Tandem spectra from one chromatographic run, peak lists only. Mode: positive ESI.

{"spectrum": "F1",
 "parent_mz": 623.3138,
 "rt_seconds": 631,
 "productMz": [210.055, 407.226, 420.226, 435.218, 449.234, 476.221, 478.233, 479.250, 489.227, 491.158, 492.161, 504.249, 549.285, 550.291, 577.283, 578.287, 579.288, 620.212, 621.218, 621.310, 621.475, 623.323],
 "y": [37, 46, 36, 69, 39, 91, 37, 44, 38, 40, 64, 39, 216, 195, 296, 205, 70, 45, 63, 60, 36, 1000]}

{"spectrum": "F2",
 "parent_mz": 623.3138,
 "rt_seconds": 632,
 "productMz": [407.233, 421.241, 422.251, 435.228, 451.231, 476.223, 477.226, 477.266, 478.243, 491.146, 549.284, 550.291, 551.297, 577.280, 578.285, 579.289, 595.317, 597.303, 620.209, 620.912, 621.221, 623.323],
 "y": [61, 82, 72, 41, 30, 152, 85, 32, 36, 42, 286, 122, 86, 343, 236, 74, 104, 31, 55, 38, 42, 1000]}

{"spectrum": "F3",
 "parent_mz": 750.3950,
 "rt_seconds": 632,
 "productMz": [167.077, 337.099, 379.010, 476.192, 522.601, 653.306, 687.322, 693.346, 694.346, 695.344, 709.112, 709.381, 710.381, 711.380, 712.381, 713.389, 746.836, 747.847, 748.499, 748.746, 748.850, 750.403],
 "y": [16, 15, 17, 16, 17, 28, 18, 69, 39, 29, 18, 1000, 452, 598, 240, 40, 28, 18, 17, 17, 15, 42]}

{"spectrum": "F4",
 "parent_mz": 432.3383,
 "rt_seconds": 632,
 "productMz": [109.101, 150.064, 158.965, 179.133, 184.887, 187.156, 211.210, 226.952, 228.987, 234.077, 264.091, 294.943, 309.088, 319.062, 328.274, 369.226, 415.247, 429.256, 429.321, 430.246, 430.388, 432.345],
 "y": [53, 59, 109, 46, 48, 58, 47, 402, 45, 42, 41, 53, 44, 45, 42, 41, 82, 42, 70, 42, 45, 1000]}

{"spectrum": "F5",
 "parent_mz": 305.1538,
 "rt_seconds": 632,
 "productMz": [251.165, 270.089, 270.233, 288.073, 303.107, 303.148, 303.184, 305.158],
 "y": [76, 49, 55, 62, 78, 66, 58, 1000]}

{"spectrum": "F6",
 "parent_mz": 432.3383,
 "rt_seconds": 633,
 "productMz": [135.117, 158.967, 175.953, 178.928, 195.115, 215.180, 226.952, 227.957, 229.159, 265.076, 306.087, 312.310, 314.906, 362.934, 364.176, 412.133, 415.257, 416.244, 426.959, 429.314, 430.311, 430.383],
 "y": [61, 184, 65, 68, 66, 57, 1000, 60, 57, 75, 71, 57, 60, 77, 64, 69, 237, 69, 65, 126, 99, 183]}

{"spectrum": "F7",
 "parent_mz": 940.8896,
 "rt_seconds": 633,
 "productMz": [226.954, 270.980, 303.107, 314.970, 362.924, 438.180, 438.934, 468.791, 501.383, 522.492, 522.598, 522.744, 523.601, 523.709, 524.605, 527.368, 531.398, 540.386, 560.288, 585.258, 937.471, 937.625],
 "y": [104, 18, 16, 20, 17, 16, 16, 23, 31, 20, 1000, 16, 387, 16, 91, 15, 15, 16, 15, 19, 17, 17]}

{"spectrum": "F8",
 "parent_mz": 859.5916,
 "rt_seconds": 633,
 "productMz": [95.060, 158.970, 225.914, 226.952, 269.981, 270.975, 311.293, 315.158, 387.903, 388.848, 434.509, 438.505, 439.502, 441.297, 442.301, 443.302, 446.341, 522.597, 523.607, 574.309, 634.859, 658.281],
 "y": [25, 33, 25, 29, 22, 37, 26, 30, 29, 23, 27, 43, 29, 1000, 330, 58, 35, 62, 73, 24, 27, 23]}

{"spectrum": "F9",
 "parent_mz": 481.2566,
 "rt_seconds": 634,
 "productMz": [107.086, 128.949, 165.093, 189.023, 191.174, 232.203, 258.097, 315.148, 349.187, 353.261, 436.378, 437.051, 440.313, 441.299, 441.393, 441.878, 442.304, 450.251, 457.296, 478.776, 479.212, 479.397],
 "y": [75, 70, 72, 71, 61, 63, 71, 91, 61, 114, 65, 81, 71, 1000, 86, 67, 429, 91, 67, 64, 82, 85]}

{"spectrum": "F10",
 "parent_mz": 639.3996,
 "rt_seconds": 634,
 "productMz": [129.982, 136.108, 144.050, 193.116, 213.106, 226.962, 284.279, 294.930, 300.967, 309.285, 338.314, 362.999, 431.928, 490.981, 501.405, 513.313, 560.269, 564.299, 569.311, 636.329, 636.441, 637.304],
 "y": [438, 438, 464, 607, 429, 464, 500, 429, 464, 518, 464, 491, 438, 438, 598, 446, 500, 1000, 705, 857, 634, 741]}

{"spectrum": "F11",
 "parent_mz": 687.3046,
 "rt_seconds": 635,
 "productMz": [226.947, 466.237, 467.236, 505.250, 506.246, 527.204, 542.229, 550.311, 551.296, 552.296, 556.246, 595.285, 596.280, 651.302, 683.335, 683.432, 684.337, 684.437, 685.342, 685.442, 685.517, 687.313],
 "y": [186, 210, 195, 236, 156, 149, 191, 136, 348, 197, 151, 716, 152, 333, 1000, 541, 615, 361, 151, 193, 136, 974]}

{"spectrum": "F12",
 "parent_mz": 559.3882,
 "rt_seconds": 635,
 "productMz": [165.130, 203.141, 268.176, 270.973, 402.102, 433.202, 433.252, 435.254, 447.221, 461.235, 496.198, 513.345, 517.258, 533.243, 534.272, 535.270, 535.305, 541.487, 556.375, 557.341, 557.430, 559.396],
 "y": [54, 51, 51, 53, 49, 51, 54, 242, 108, 63, 51, 54, 66, 50, 60, 233, 248, 55, 65, 63, 75, 1000]}

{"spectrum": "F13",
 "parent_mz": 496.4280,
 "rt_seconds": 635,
 "productMz": [120.041, 121.068, 123.118, 158.964, 165.093, 197.116, 226.952, 227.013, 227.129, 228.134, 294.936, 353.272, 354.275, 355.275, 361.234, 362.926, 418.704, 433.207, 437.060, 493.306, 493.435, 494.566],
 "y": [94, 96, 127, 139, 201, 110, 550, 102, 895, 96, 135, 438, 265, 98, 116, 205, 94, 96, 108, 104, 102, 1000]}

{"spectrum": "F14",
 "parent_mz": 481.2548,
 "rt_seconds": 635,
 "productMz": [109.097, 121.090, 183.102, 196.070, 227.122, 252.156, 290.141, 315.143, 337.403, 348.834, 404.360, 436.382, 439.355, 441.302, 442.298, 442.979, 447.287, 451.346, 478.793, 479.231, 479.347, 479.416],
 "y": [63, 68, 56, 58, 113, 53, 58, 60, 58, 55, 56, 63, 56, 1000, 315, 58, 55, 66, 54, 63, 58, 95]}

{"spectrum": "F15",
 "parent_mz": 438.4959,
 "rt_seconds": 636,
 "productMz": [91.054, 144.098, 153.139, 188.102, 213.127, 216.092, 242.281, 257.139, 259.074, 301.168, 301.222, 315.150, 319.767, 327.302, 341.146, 356.680, 362.350, 369.200, 371.158, 401.341, 435.273, 436.383],
 "y": [621, 707, 638, 1000, 621, 810, 638, 621, 621, 776, 949, 621, 621, 724, 724, 810, 759, 707, 690, 690, 759, 793]}

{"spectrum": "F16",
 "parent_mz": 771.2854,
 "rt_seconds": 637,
 "productMz": [158.963, 175.112, 209.007, 211.147, 215.148, 226.952, 277.187, 283.109, 362.921, 366.150, 430.911, 498.902, 522.588, 601.272, 602.292, 615.257, 671.293, 703.304, 704.308, 725.277, 769.469, 769.524],
 "y": [502, 323, 296, 275, 259, 915, 275, 254, 349, 280, 344, 772, 286, 386, 365, 428, 460, 1000, 662, 328, 291, 265]}

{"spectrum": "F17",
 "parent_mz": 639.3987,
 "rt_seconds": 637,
 "productMz": [122.091, 172.100, 199.100, 227.956, 231.103, 283.268, 296.138, 298.169, 362.064, 380.181, 480.232, 522.995, 554.308, 560.345, 569.315, 570.318, 580.301, 583.426, 606.900, 636.323, 637.324, 639.407],
 "y": [73, 84, 72, 78, 75, 183, 78, 80, 75, 72, 89, 81, 99, 75, 78, 199, 81, 99, 70, 93, 83, 1000]}

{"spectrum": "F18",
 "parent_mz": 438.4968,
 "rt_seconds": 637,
 "productMz": [107.088, 159.117, 165.010, 183.162, 189.165, 207.786, 209.018, 227.118, 242.281, 265.215, 291.135, 300.980, 315.162, 372.180, 373.167, 380.915, 396.333, 414.371, 417.138, 423.274, 435.283, 436.389],
 "y": [679, 803, 679, 1000, 679, 714, 732, 697, 589, 643, 821, 786, 821, 697, 750, 803, 679, 839, 964, 697, 679, 697]}

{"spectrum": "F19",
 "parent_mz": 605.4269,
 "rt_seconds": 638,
 "productMz": [107.965, 123.078, 129.993, 173.083, 233.119, 240.173, 250.954, 265.964, 267.176, 315.161, 437.189, 445.240, 468.882, 472.894, 537.415, 538.377, 540.386, 549.408, 602.443, 603.263, 603.419, 605.435],
 "y": [94, 105, 101, 99, 92, 111, 88, 88, 83, 101, 83, 84, 84, 96, 101, 83, 83, 83, 116, 86, 178, 1000]}

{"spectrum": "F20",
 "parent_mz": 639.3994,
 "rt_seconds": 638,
 "productMz": [127.112, 173.088, 200.123, 208.101, 234.114, 255.241, 263.238, 283.268, 286.192, 311.302, 362.946, 373.263, 393.110, 475.234, 532.472, 560.444, 569.312, 628.205, 635.464, 636.323, 637.383, 639.408],
 "y": [95, 102, 112, 88, 88, 97, 104, 139, 104, 121, 91, 88, 104, 106, 95, 97, 161, 106, 146, 128, 117, 1000]}

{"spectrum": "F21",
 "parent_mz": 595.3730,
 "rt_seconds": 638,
 "productMz": [133.065, 173.081, 205.129, 225.101, 294.937, 326.248, 341.175, 362.921, 417.293, 461.238, 479.325, 491.203, 525.281, 549.291, 577.245, 578.293, 580.287, 592.266, 593.263, 593.317, 593.434, 595.381],
 "y": [107, 160, 123, 121, 111, 107, 99, 125, 107, 105, 103, 144, 200, 128, 121, 150, 123, 219, 125, 451, 125, 1000]}

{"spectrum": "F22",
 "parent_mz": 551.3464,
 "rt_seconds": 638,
 "productMz": [93.072, 127.035, 130.159, 169.206, 240.275, 280.310, 284.306, 285.875, 288.929, 298.354, 319.265, 331.246, 353.269, 392.665, 441.309, 460.230, 475.215, 481.271, 485.335, 519.972, 549.621, 551.350],
 "y": [117, 101, 103, 122, 124, 111, 122, 120, 124, 107, 101, 101, 138, 103, 105, 115, 101, 128, 155, 105, 103, 1000]}

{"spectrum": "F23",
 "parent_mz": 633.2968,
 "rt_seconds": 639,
 "productMz": [122.097, 158.965, 214.255, 215.057, 226.950, 226.989, 249.184, 362.926, 430.914, 431.923, 451.219, 474.704, 498.908, 530.123, 559.259, 561.288, 562.287, 563.430, 593.448, 630.432, 631.445, 631.577],
 "y": [223, 214, 111, 113, 528, 124, 113, 978, 1000, 148, 111, 115, 132, 138, 159, 192, 111, 111, 115, 118, 289, 128]}

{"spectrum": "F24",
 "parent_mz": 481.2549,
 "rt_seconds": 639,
 "productMz": [123.118, 165.094, 200.092, 209.044, 217.043, 227.129, 227.196, 243.124, 257.267, 339.985, 358.154, 367.892, 419.271, 437.276, 437.488, 441.299, 442.300, 442.360, 443.308, 445.013, 462.343, 478.228],
 "y": [57, 67, 71, 61, 58, 103, 64, 60, 64, 68, 82, 61, 60, 71, 76, 1000, 270, 65, 96, 58, 61, 71]}

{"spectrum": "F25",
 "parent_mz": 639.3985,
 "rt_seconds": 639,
 "productMz": [147.085, 158.966, 217.102, 272.091, 283.262, 311.292, 323.182, 383.226, 411.172, 429.190, 462.226, 463.125, 491.466, 502.424, 555.371, 569.312, 571.380, 591.294, 604.363, 636.322, 637.320, 637.427],
 "y": [385, 385, 354, 361, 562, 354, 438, 354, 346, 354, 469, 346, 346, 385, 377, 1000, 423, 377, 400, 739, 569, 508]}

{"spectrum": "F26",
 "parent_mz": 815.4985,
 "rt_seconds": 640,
 "productMz": [150.129, 151.148, 219.142, 226.956, 243.957, 357.138, 362.917, 399.202, 402.298, 415.137, 451.929, 501.404, 502.397, 522.600, 523.598, 675.937, 745.413, 775.475, 812.469, 812.534, 813.085, 813.508],
 "y": [472, 426, 528, 593, 482, 444, 454, 667, 584, 528, 426, 556, 472, 1000, 500, 435, 426, 472, 797, 519, 454, 750]}

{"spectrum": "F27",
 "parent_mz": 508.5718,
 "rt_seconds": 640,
 "productMz": [218.915, 226.953, 228.022, 251.164, 256.266, 270.314, 284.295, 288.932, 335.227, 343.133, 371.163, 437.238, 438.248, 441.295, 442.298, 453.792, 461.363, 474.305, 492.516, 506.320, 506.336, 508.579],
 "y": [55, 54, 115, 56, 92, 63, 135, 52, 47, 52, 85, 63, 83, 503, 182, 73, 58, 55, 54, 61, 109, 1000]}

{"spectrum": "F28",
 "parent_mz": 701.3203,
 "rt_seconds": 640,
 "productMz": [226.952, 251.206, 287.179, 319.258, 362.929, 372.220, 430.916, 498.907, 509.190, 541.223, 555.232, 556.249, 557.260, 566.899, 601.281, 615.243, 643.424, 656.294, 657.300, 697.457, 699.382, 701.330],
 "y": [314, 102, 102, 108, 203, 122, 306, 186, 208, 106, 144, 181, 102, 201, 128, 128, 125, 196, 253, 118, 109, 1000]}

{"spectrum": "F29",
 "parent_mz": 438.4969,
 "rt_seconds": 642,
 "productMz": [82.927, 113.129, 129.981, 131.089, 149.027, 152.868, 179.103, 184.886, 191.184, 206.911, 214.253, 284.285, 305.084, 310.285, 318.703, 371.163, 435.433, 436.212, 436.306, 436.364, 436.459, 438.502],
 "y": [18, 19, 19, 19, 25, 18, 31, 19, 25, 19, 34, 22, 19, 25, 21, 32, 19, 20, 39, 30, 19, 1000]}

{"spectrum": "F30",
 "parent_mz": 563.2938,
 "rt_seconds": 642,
 "productMz": [158.962, 210.129, 226.953, 323.177, 362.924, 430.913, 433.198, 434.196, 435.255, 436.256, 447.221, 461.235, 462.231, 507.278, 534.260, 535.279, 535.312, 536.275, 561.280, 561.311, 561.409, 563.301],
 "y": [78, 39, 50, 35, 51, 82, 82, 34, 87, 34, 110, 106, 47, 54, 88, 79, 179, 108, 72, 53, 431, 1000]}

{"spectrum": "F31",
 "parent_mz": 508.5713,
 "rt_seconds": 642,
 "productMz": [120.989, 173.085, 256.262, 256.300, 268.302, 270.144, 278.280, 284.188, 284.296, 333.225, 372.163, 393.283, 437.237, 441.296, 442.297, 443.925, 465.327, 505.315, 506.332, 506.424, 506.569, 508.578],
 "y": [43, 43, 92, 104, 44, 47, 45, 51, 102, 50, 48, 53, 43, 312, 87, 44, 46, 60, 71, 59, 72, 1000]}

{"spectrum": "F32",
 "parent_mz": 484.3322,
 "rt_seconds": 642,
 "productMz": [180.165, 195.170, 206.043, 216.975, 217.043, 226.952, 254.147, 293.277, 303.151, 315.153, 417.329, 419.257, 440.367, 441.298, 441.369, 442.306, 443.300, 444.314, 481.262, 482.265, 482.368, 484.336],
 "y": [79, 83, 497, 76, 123, 136, 115, 99, 118, 85, 108, 85, 79, 1000, 118, 362, 213, 134, 370, 164, 130, 330]}

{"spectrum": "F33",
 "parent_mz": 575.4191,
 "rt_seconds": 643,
 "productMz": [123.049, 157.081, 184.035, 226.950, 230.129, 265.963, 283.266, 312.308, 320.191, 350.873, 361.184, 363.157, 439.137, 441.300, 531.531, 533.260, 541.351, 549.303, 572.358, 573.337, 573.436, 575.425],
 "y": [91, 97, 97, 101, 91, 115, 103, 105, 109, 105, 115, 95, 99, 331, 101, 103, 109, 117, 93, 146, 236, 1000]}

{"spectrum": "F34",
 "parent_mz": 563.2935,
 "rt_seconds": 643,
 "productMz": [158.965, 226.952, 282.305, 362.922, 420.235, 430.905, 433.227, 435.253, 436.261, 447.215, 448.225, 461.232, 507.265, 517.254, 535.267, 535.301, 536.306, 560.328, 560.416, 561.286, 561.408, 563.299],
 "y": [46, 56, 55, 92, 54, 77, 44, 91, 54, 79, 46, 41, 42, 70, 167, 122, 75, 42, 59, 124, 698, 1000]}

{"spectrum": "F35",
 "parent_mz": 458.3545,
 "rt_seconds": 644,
 "productMz": [185.910, 203.143, 255.930, 272.941, 276.123, 306.880, 313.004, 321.865, 332.168, 352.290, 381.298, 388.345, 414.263, 414.320, 419.322, 455.282, 455.301, 455.316, 455.425, 456.254, 456.314, 458.359],
 "y": [49, 49, 40, 35, 34, 38, 40, 38, 35, 42, 48, 43, 37, 38, 36, 60, 55, 112, 41, 66, 93, 1000]}

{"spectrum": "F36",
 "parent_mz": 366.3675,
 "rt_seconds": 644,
 "productMz": [130.163, 136.114, 145.141, 159.966, 161.811, 164.920, 184.893, 204.872, 214.214, 226.952, 243.046, 244.164, 253.884, 268.272, 284.295, 286.173, 287.323, 301.213, 324.317, 363.165, 364.269, 366.372],
 "y": [65, 77, 96, 65, 65, 58, 64, 71, 90, 78, 55, 58, 65, 67, 461, 76, 64, 60, 58, 70, 74, 1000]}

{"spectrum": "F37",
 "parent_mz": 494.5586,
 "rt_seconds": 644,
 "productMz": [121.064, 121.092, 149.102, 158.968, 165.119, 202.007, 226.953, 227.128, 228.126, 242.252, 248.095, 257.275, 291.238, 294.932, 353.264, 354.269, 362.931, 441.801, 455.320, 491.301, 492.278, 494.562],
 "y": [93, 115, 111, 142, 84, 100, 414, 405, 150, 93, 88, 104, 93, 93, 356, 177, 106, 95, 179, 95, 104, 1000]}

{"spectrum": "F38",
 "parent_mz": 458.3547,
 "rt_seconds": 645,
 "productMz": [106.954, 184.888, 215.127, 261.095, 301.073, 311.125, 331.238, 389.296, 394.212, 399.890, 412.315, 415.347, 418.320, 436.327, 441.401, 455.273, 455.315, 456.136, 456.317, 456.364, 456.795, 458.361],
 "y": [40, 40, 51, 54, 44, 45, 41, 37, 36, 36, 62, 48, 71, 48, 37, 60, 66, 39, 133, 50, 60, 1000]}

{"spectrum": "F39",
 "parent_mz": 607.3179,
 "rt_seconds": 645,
 "productMz": [155.034, 173.076, 185.141, 230.124, 232.985, 265.967, 270.989, 282.102, 416.195, 447.221, 460.222, 461.224, 464.256, 487.246, 549.258, 550.294, 561.289, 562.292, 563.292, 578.295, 605.305, 605.424],
 "y": [209, 225, 201, 209, 249, 217, 225, 205, 253, 233, 337, 365, 329, 221, 213, 313, 1000, 610, 233, 281, 213, 843]}

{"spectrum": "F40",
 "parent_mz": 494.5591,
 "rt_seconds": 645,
 "productMz": [122.067, 147.086, 149.097, 165.097, 173.075, 226.954, 227.129, 242.249, 258.117, 258.996, 270.321, 353.273, 357.138, 362.932, 425.140, 425.200, 455.314, 489.806, 491.327, 491.454, 492.547, 494.566],
 "y": [67, 82, 75, 75, 76, 139, 238, 70, 70, 67, 87, 120, 72, 70, 88, 72, 202, 70, 111, 111, 120, 1000]}

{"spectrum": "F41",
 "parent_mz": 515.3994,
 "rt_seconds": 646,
 "productMz": [135.964, 144.083, 174.098, 190.863, 195.095, 199.089, 201.065, 202.084, 226.951, 229.100, 239.085, 270.226, 276.137, 336.190, 441.296, 467.357, 474.108, 477.354, 495.398, 500.272, 513.407, 515.405],
 "y": [59, 69, 65, 58, 57, 92, 84, 168, 99, 111, 80, 60, 60, 80, 98, 65, 73, 58, 96, 58, 239, 1000]}

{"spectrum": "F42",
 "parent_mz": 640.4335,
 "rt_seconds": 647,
 "productMz": [139.035, 163.078, 171.007, 177.114, 184.884, 250.169, 256.249, 283.268, 293.128, 293.224, 315.189, 387.237, 390.219, 437.205, 539.364, 554.851, 569.308, 570.313, 622.526, 637.303, 638.472, 640.443],
 "y": [136, 149, 136, 234, 129, 129, 139, 116, 118, 123, 139, 113, 116, 147, 123, 123, 113, 113, 116, 131, 267, 1000]}

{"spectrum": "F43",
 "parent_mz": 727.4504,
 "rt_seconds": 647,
 "productMz": [151.136, 201.130, 226.947, 228.975, 234.117, 250.887, 252.878, 291.118, 383.226, 417.236, 437.264, 439.161, 445.387, 456.838, 539.378, 563.430, 569.336, 685.433, 686.447, 723.413, 723.982, 725.513],
 "y": [417, 356, 409, 379, 394, 364, 379, 371, 432, 470, 356, 462, 364, 818, 386, 356, 364, 1000, 485, 508, 409, 561]}

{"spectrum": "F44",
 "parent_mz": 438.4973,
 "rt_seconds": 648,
 "productMz": [171.056, 175.120, 186.093, 204.094, 206.059, 209.090, 211.071, 214.258, 217.105, 242.284, 243.947, 248.968, 265.967, 271.084, 302.192, 307.223, 348.257, 371.156, 400.240, 400.353, 436.221, 438.504],
 "y": [11, 11, 13, 15, 14, 14, 11, 11, 12, 12, 13, 11, 11, 11, 13, 11, 13, 16, 11, 11, 14, 1000]}

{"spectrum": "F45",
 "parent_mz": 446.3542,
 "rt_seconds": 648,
 "productMz": [47.044, 129.084, 175.030, 226.949, 242.293, 242.922, 275.109, 305.154, 308.889, 313.195, 314.207, 321.213, 372.855, 411.240, 432.205, 440.273, 443.300, 444.311, 444.360, 444.407, 444.454, 446.360],
 "y": [22, 33, 19, 62, 25, 19, 24, 21, 22, 20, 23, 21, 26, 26, 23, 24, 24, 21, 36, 31, 21, 1000]}

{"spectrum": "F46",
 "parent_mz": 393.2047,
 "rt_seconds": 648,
 "productMz": [158.961, 176.067, 184.886, 198.112, 241.986, 270.314, 271.107, 317.167, 323.045, 325.066, 325.206, 374.255, 375.211, 383.311, 390.263, 390.383, 391.269, 393.211],
 "y": [141, 60, 71, 74, 58, 45, 54, 48, 48, 48, 51, 49, 53, 74, 76, 45, 46, 1000]}

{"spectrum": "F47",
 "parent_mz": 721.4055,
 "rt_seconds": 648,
 "productMz": [197.978, 217.102, 226.949, 229.136, 235.150, 262.148, 289.150, 455.211, 516.903, 649.359, 650.359, 651.350, 685.432, 686.689, 693.398, 694.414, 717.330, 717.393, 718.694, 718.811, 719.699, 719.820],
 "y": [349, 446, 765, 452, 337, 512, 904, 663, 343, 373, 650, 1000, 355, 415, 633, 355, 428, 343, 518, 392, 386, 681]}

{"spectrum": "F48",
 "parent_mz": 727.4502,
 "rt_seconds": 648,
 "productMz": [158.968, 196.053, 200.109, 200.954, 221.141, 226.952, 241.074, 315.203, 389.916, 457.203, 543.271, 591.417, 592.807, 685.430, 686.435, 687.438, 723.419, 723.523, 724.411, 725.371, 725.443, 727.456],
 "y": [83, 85, 88, 88, 80, 318, 82, 87, 83, 187, 80, 87, 91, 296, 195, 153, 146, 117, 148, 110, 101, 1000]}

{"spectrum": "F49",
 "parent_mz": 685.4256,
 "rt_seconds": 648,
 "productMz": [109.099, 135.107, 141.089, 207.040, 217.102, 271.075, 273.267, 299.193, 371.176, 429.225, 483.223, 517.341, 553.267, 556.248, 563.286, 583.324, 590.267, 595.278, 617.485, 682.350, 683.432, 683.553],
 "y": [83, 93, 83, 100, 95, 166, 97, 85, 97, 86, 83, 120, 83, 83, 92, 83, 112, 93, 90, 159, 1000, 115]}

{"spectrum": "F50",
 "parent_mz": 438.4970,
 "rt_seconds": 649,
 "productMz": [186.226, 199.095, 214.250, 231.857, 235.245, 242.284, 243.287, 253.868, 266.165, 268.097, 268.123, 284.298, 315.155, 323.930, 328.653, 354.967, 371.158, 377.369, 390.793, 395.331, 399.111, 436.440],
 "y": [486, 411, 1000, 551, 393, 794, 589, 467, 402, 458, 467, 411, 449, 402, 393, 467, 859, 523, 449, 859, 355, 402]}

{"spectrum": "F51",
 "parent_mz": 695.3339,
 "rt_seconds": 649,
 "productMz": [226.959, 479.243, 492.213, 493.264, 503.244, 504.249, 547.262, 549.289, 550.291, 575.266, 576.263, 593.276, 594.281, 595.282, 633.216, 649.300, 650.305, 691.470, 693.244, 693.364, 693.469, 695.344],
 "y": [76, 53, 48, 51, 264, 128, 65, 254, 125, 168, 93, 805, 258, 55, 53, 154, 80, 56, 276, 80, 54, 1000]}

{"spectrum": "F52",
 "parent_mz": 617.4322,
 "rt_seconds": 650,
 "productMz": [179.032, 183.102, 217.117, 226.954, 227.123, 262.257, 295.214, 359.191, 460.241, 515.239, 517.338, 533.243, 559.270, 560.281, 602.612, 609.962, 614.360, 614.616, 615.347, 615.444, 615.889, 617.440],
 "y": [25, 29, 31, 50, 30, 24, 27, 23, 22, 23, 35, 29, 49, 43, 28, 26, 54, 23, 64, 58, 24, 1000]}

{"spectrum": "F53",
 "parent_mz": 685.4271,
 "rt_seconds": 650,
 "productMz": [197.972, 227.111, 245.008, 262.122, 299.193, 301.186, 310.914, 319.220, 336.255, 393.295, 395.216, 466.230, 542.891, 594.290, 601.284, 619.457, 682.329, 682.581, 683.294, 683.436, 683.538, 685.436],
 "y": [87, 108, 89, 96, 100, 108, 91, 100, 87, 89, 91, 98, 85, 112, 104, 145, 96, 87, 129, 1000, 245, 747]}

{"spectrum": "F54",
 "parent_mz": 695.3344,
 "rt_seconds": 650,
 "productMz": [226.952, 430.918, 491.191, 503.246, 504.249, 505.249, 549.287, 550.290, 566.281, 575.268, 576.268, 593.277, 594.280, 595.282, 597.252, 621.304, 633.230, 649.301, 650.308, 675.244, 693.247, 693.474],
 "y": [40, 41, 38, 289, 79, 45, 278, 77, 33, 72, 59, 1000, 472, 102, 30, 49, 33, 122, 61, 32, 669, 82]}

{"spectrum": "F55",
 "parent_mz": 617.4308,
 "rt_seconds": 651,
 "productMz": [48.933, 163.073, 186.055, 199.091, 222.154, 228.120, 265.967, 299.140, 337.154, 363.248, 420.351, 489.804, 491.289, 545.421, 549.337, 571.831, 614.361, 614.416, 614.473, 614.949, 615.344, 615.453],
 "y": [279, 245, 231, 245, 423, 226, 226, 226, 231, 423, 236, 264, 351, 231, 240, 250, 327, 370, 264, 260, 245, 1000]}

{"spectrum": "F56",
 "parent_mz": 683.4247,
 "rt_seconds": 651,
 "productMz": [119.088, 181.117, 213.205, 265.150, 269.170, 299.249, 305.158, 319.151, 372.168, 383.307, 430.246, 443.339, 463.129, 495.262, 593.289, 613.332, 615.346, 680.612, 681.326, 681.406, 681.460, 683.434],
 "y": [95, 86, 79, 89, 82, 87, 137, 90, 84, 84, 90, 84, 79, 95, 105, 90, 86, 89, 202, 92, 106, 1000]}

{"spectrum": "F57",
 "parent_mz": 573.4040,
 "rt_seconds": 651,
 "productMz": [197.083, 207.135, 216.138, 241.173, 244.121, 263.141, 271.146, 317.848, 321.252, 354.222, 363.200, 365.110, 399.294, 431.287, 436.905, 441.295, 487.384, 495.427, 499.306, 570.418, 570.478, 571.427],
 "y": [179, 220, 187, 194, 175, 205, 179, 198, 175, 179, 190, 187, 190, 190, 179, 321, 190, 175, 172, 265, 216, 1000]}

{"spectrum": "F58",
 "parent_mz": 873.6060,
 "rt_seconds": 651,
 "productMz": [171.018, 172.118, 189.017, 200.954, 210.153, 226.953, 263.122, 360.183, 377.218, 438.506, 439.514, 441.299, 442.300, 446.360, 455.315, 456.318, 499.330, 522.594, 566.889, 592.832, 629.467, 873.602],
 "y": [104, 97, 105, 91, 91, 522, 90, 88, 88, 571, 171, 1000, 464, 118, 909, 432, 88, 97, 216, 88, 95, 176]}

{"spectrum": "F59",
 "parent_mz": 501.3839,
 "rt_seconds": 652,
 "productMz": [90.976, 120.078, 122.100, 131.087, 151.072, 158.965, 184.891, 226.953, 229.958, 248.152, 249.106, 270.000, 294.937, 362.927, 366.896, 437.236, 458.289, 498.297, 498.426, 499.298, 499.366, 499.419],
 "y": [126, 123, 303, 150, 137, 311, 214, 1000, 126, 129, 121, 121, 131, 172, 139, 300, 164, 166, 174, 180, 196, 150]}

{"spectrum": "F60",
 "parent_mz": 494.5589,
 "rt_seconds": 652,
 "productMz": [97.107, 158.961, 173.114, 209.119, 226.954, 247.169, 270.311, 281.103, 288.923, 294.947, 329.184, 362.931, 396.170, 424.900, 451.353, 452.363, 454.802, 455.314, 456.322, 489.949, 491.364, 494.565],
 "y": [49, 92, 50, 51, 197, 57, 51, 55, 85, 64, 49, 76, 56, 57, 72, 51, 49, 403, 111, 51, 92, 1000]}

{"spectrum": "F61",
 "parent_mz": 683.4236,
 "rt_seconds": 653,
 "productMz": [107.963, 128.107, 258.151, 269.024, 274.961, 291.199, 335.147, 341.193, 341.248, 430.923, 459.295, 460.227, 465.294, 471.307, 522.598, 617.491, 648.366, 664.709, 680.960, 681.327, 681.479, 683.432],
 "y": [71, 69, 76, 74, 65, 67, 69, 74, 69, 66, 66, 91, 87, 128, 93, 67, 78, 70, 67, 88, 106, 1000]}

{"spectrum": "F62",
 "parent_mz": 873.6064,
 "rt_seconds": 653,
 "productMz": [158.964, 208.141, 226.953, 362.919, 430.907, 438.506, 439.505, 441.298, 442.304, 443.298, 445.328, 446.361, 455.314, 456.316, 457.307, 457.339, 485.383, 501.420, 522.594, 869.571, 870.580, 873.616],
 "y": [124, 71, 153, 73, 82, 162, 164, 1000, 155, 73, 66, 164, 490, 330, 85, 88, 71, 75, 73, 73, 75, 115]}

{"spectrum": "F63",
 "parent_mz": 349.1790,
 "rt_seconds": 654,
 "productMz": [129.991, 182.968, 259.121, 283.159, 301.128, 314.239, 347.141, 347.256, 347.300, 349.182],
 "y": [75, 49, 55, 52, 58, 55, 54, 155, 55, 1000]}

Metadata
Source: Cyanobacteria
Mass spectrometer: maXis
Preparation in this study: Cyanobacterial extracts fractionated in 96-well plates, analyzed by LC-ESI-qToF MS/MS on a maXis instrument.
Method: LC-ESI-qToF MS/MS, maXis
Dataset: Cyanobacteria
